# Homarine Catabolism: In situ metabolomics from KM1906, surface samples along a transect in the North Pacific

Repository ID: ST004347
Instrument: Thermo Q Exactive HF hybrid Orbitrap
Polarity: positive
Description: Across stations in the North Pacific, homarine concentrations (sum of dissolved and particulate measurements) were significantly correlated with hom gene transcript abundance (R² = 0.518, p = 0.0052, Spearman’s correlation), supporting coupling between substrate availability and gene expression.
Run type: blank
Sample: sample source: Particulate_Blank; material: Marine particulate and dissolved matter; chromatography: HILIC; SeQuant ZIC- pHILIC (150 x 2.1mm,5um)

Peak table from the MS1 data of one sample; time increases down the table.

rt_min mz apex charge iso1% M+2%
1.94 371.327 5.0e4 - - -
1.94 191.031 4.0e4 - - -
1.94 191.111 3.7e4 - - -
1.94 122.547 3.5e4 - - -
1.94 251.164 3.3e4 - - -
1.94 267.180 3.1e4 - - -
1.95 534.312 1.1e5 - - -
1.95 141.091 6.0e4 - - -
1.95 578.339 5.7e4 - - -
1.95 187.144 5.5e4 - - -
1.95 265.165 5.5e4 - - -
1.95 185.173 5.1e4 - - -
1.95 384.359 4.5e4 - - -
1.95 262.144 3.8e4 - - -
1.95 475.298 3.6e4 - - -
1.95 253.148 3.4e4 - - -
1.95 240.159 3.1e4 - - -
1.95 231.170 3.1e4 - - -
1.97 243.099 9.5e4 - - -
1.97 129.102 8.3e4 - - -
1.97 166.159 3.8e4 - - -
1.97 376.270 3.3e4 - - -
1.98 320.243 6.1e4 - - -
1.98 418.265 3.5e4 - - -
1.98 124.112 3.5e4 - - -
1.98 127.087 3.4e4 - - -
1.98 168.102 2.9e4 - - -
2.00 328.233 8.3e4 - - -
2.00 143.107 7.8e4 - - -
2.00 116.071 4.0e4 - - -
2.00 179.128 3.9e4 - - -
2.00 131.086 3.7e4 - - -
2.00 314.147 3.1e4 - - -
2.01 151.092 6.8e4 - - -
2.01 149.096 4.3e4 - - -
2.01 285.180 3.6e4 - - -
2.01 209.138 3.3e4 - - -
2.03 192.160 1.8e5 - - -
2.03 490.286 1.4e5 1 31 -
2.03 219.207 7.7e4 - - -
2.03 139.112 7.5e4 - - -
2.03 261.153 7.1e4 - - -
2.03 121.101 6.3e4 - - -
2.03 85.065 5.0e4 - - -
2.03 344.207 4.0e4 - - -
2.03 368.098 4.0e4 - - -
2.03 182.154 3.6e4 - - -
2.03 103.051 3.1e4 - - -
2.03 234.185 3.1e4 - - -
2.03 242.139 3.0e4 - - -
2.03 294.206 3.0e4 - - -
2.05 167.107 1.9e5 1 14 -
2.05 185.117 1.1e5 - - -
2.05 123.092 6.1e4 - - -
2.05 228.160 6.1e4 - - -
2.05 109.065 6.0e4 - - -
2.05 288.181 5.6e4 - - -
2.05 223.154 4.9e4 - - -
2.05 201.112 4.9e4 - - -
2.05 134.064 4.5e4 - - -
2.05 398.994 3.9e4 - - -
2.05 306.227 3.0e4 - - -
2.05 82.053 2.8e4 - - -
2.06 248.186 1.1e5 - - -
2.06 180.102 1.1e5 - - -
2.06 362.254 8.1e4 - - -
2.06 357.098 3.4e4 - - -
2.06 142.052 2.9e4 - - -
2.08 290.196 1.1e5 - - -
2.08 246.207 9.5e4 - - -
2.08 138.091 3.8e4 - - -
2.09 166.134 3.6e4 - - -
2.09 374.239 3.5e4 - - -
2.11 136.022 1.0e5 - - -
2.11 189.114 5.4e4 - - -
2.11 411.989 2.9e4 - - -
2.12 152.128 1.7e5 - - -
2.12 206.027 1.1e5 - - -
2.12 343.295 8.8e4 - - -
2.12 117.091 8.7e4 - - -
2.12 223.054 6.9e4 - - -
2.12 173.129 4.2e4 - - -
2.12 155.118 3.7e4 - - -
2.12 223.138 3.2e4 - - -
2.14 446.260 1.7e5 1 31 -
2.14 143.058 8.7e4 - - -
2.14 117.103 5.1e4 - - -
2.14 159.113 4.4e4 - - -
2.14 268.111 4.0e4 - - -
2.14 470.370 3.8e4 - - -
2.14 288.290 3.8e4 - - -
2.14 214.180 3.7e4 - - -
2.14 142.061 3.4e4 - - -
2.14 132.121 2.8e4 - - -
2.15 205.191 7.6e4 - - -
2.15 148.043 4.0e4 - - -
2.15 493.327 3.5e4 - - -
2.15 337.206 3.3e4 - - -
2.15 158.986 3.0e4 - - -
2.17 133.086 1.5e5 - - -
2.17 174.113 6.6e4 - - -
2.17 341.244 5.5e4 - - -
2.17 158.137 3.7e4 - - -
2.17 153.127 3.3e4 - - -
2.17 135.117 3.1e4 - - -
2.19 194.100 9.2e4 - - -
2.19 170.154 7.6e4 - - -
2.19 152.143 5.3e4 - - -
2.19 209.122 4.1e4 - - -
2.19 313.186 3.7e4 - - -
2.19 244.264 3.7e4 - - -
2.19 432.388 3.2e4 - - -
2.20 261.217 1.6e5 - - -
2.20 124.076 4.4e4 - - -
2.20 360.223 3.7e4 - - -
2.20 270.038 3.2e4 - - -
2.20 343.212 2.9e4 - - -
2.22 306.227 2.9e4 - - -
2.23 181.026 1.0e5 - - -
2.23 172.097 9.4e4 - - -
2.23 179.128 6.4e4 - - -
2.23 181.086 5.1e4 - - -
2.23 198.053 4.3e4 - - -
2.23 360.165 4.2e4 - - -
2.23 181.127 3.7e4 - - -
2.25 119.086 9.3e4 - - -
2.25 258.170 6.8e4 - - -
2.25 264.181 6.7e4 - - -
2.25 169.122 5.5e4 - - -
2.25 199.097 4.9e4 - - -
2.25 437.255 4.8e4 - - -
2.25 173.092 4.3e4 - - -
2.25 220.154 3.0e4 - - -
2.25 126.092 2.8e4 - - -
2.26 362.254 9.6e4 - - -
2.26 379.217 6.9e4 - - -
2.26 161.079 6.4e4 - - -
2.26 322.165 5.3e4 - - -
2.26 303.228 4.3e4 - - -
2.26 285.120 4.2e4 - - -
2.28 204.123 1.8e5 - - -
2.28 415.241 8.5e4 2 53 -
2.28 285.228 6.3e4 - - -
2.29 178.086 1.9e5 - - -
2.29 123.081 1.6e5 - - -
2.29 187.097 1.5e5 - - -
2.29 95.086 1.4e5 - - -
2.29 187.144 1.3e5 - - -
2.29 285.131 1.2e5 - - -
2.29 198.113 1.2e5 - - -
2.29 169.086 1.1e5 - - -
2.29 368.425 1.1e5 1 27 -
2.29 230.140 9.5e4 - - -
2.29 269.159 9.0e4 - - -
2.29 105.070 7.8e4 - - -
2.29 147.080 7.2e4 - - -
2.29 341.181 5.6e4 - - -
2.29 316.197 5.2e4 - - -
2.29 209.165 4.8e4 - - -
2.29 116.017 4.8e4 - - -
2.29 282.170 4.5e4 - - -
2.29 289.212 4.0e4 - - -
2.29 128.107 3.9e4 - - -
2.29 271.159 3.9e4 - - -
2.29 393.730 3.8e4 - - -
2.29 334.186 3.5e4 - - -
2.29 148.106 3.5e4 - - -
2.29 246.134 3.2e4 - - -
2.29 150.091 2.9e4 - - -
2.29 272.150 2.8e4 - - -
2.31 202.144 1.9e5 - - -
2.31 217.107 1.9e5 - - -
2.31 371.215 1.9e5 2 45 -
2.31 132.066 1.8e5 - - -
2.31 91.055 1.8e5 - - -
2.31 246.170 1.8e5 - - -
2.31 238.107 1.6e5 - - -
2.31 286.128 1.2e5 - - -
2.31 165.091 1.2e5 - - -
2.31 287.233 9.4e4 - - -
2.31 724.396 9.4e4 - - -
2.31 166.086 9.3e4 - - -
2.31 152.071 9.0e4 - - -
2.31 276.181 8.8e4 - - -
2.31 328.165 8.6e4 - - -
2.31 262.165 8.5e4 - - -
2.31 173.081 8.5e4 - - -
2.31 334.223 8.3e4 - - -
2.31 346.175 8.1e4 - - -
2.31 110.060 7.6e4 - - -
2.31 348.238 7.6e4 - - -
2.31 320.207 7.2e4 - - -
2.31 260.150 7.2e4 - - -
2.31 275.160 7.0e4 - - -
2.31 304.176 6.8e4 - - -
2.31 292.175 6.6e4 - - -
2.31 318.191 6.6e4 - - -
2.31 203.139 6.3e4 - - -
2.31 144.102 6.0e4 - - -
2.31 274.165 5.9e4 - - -
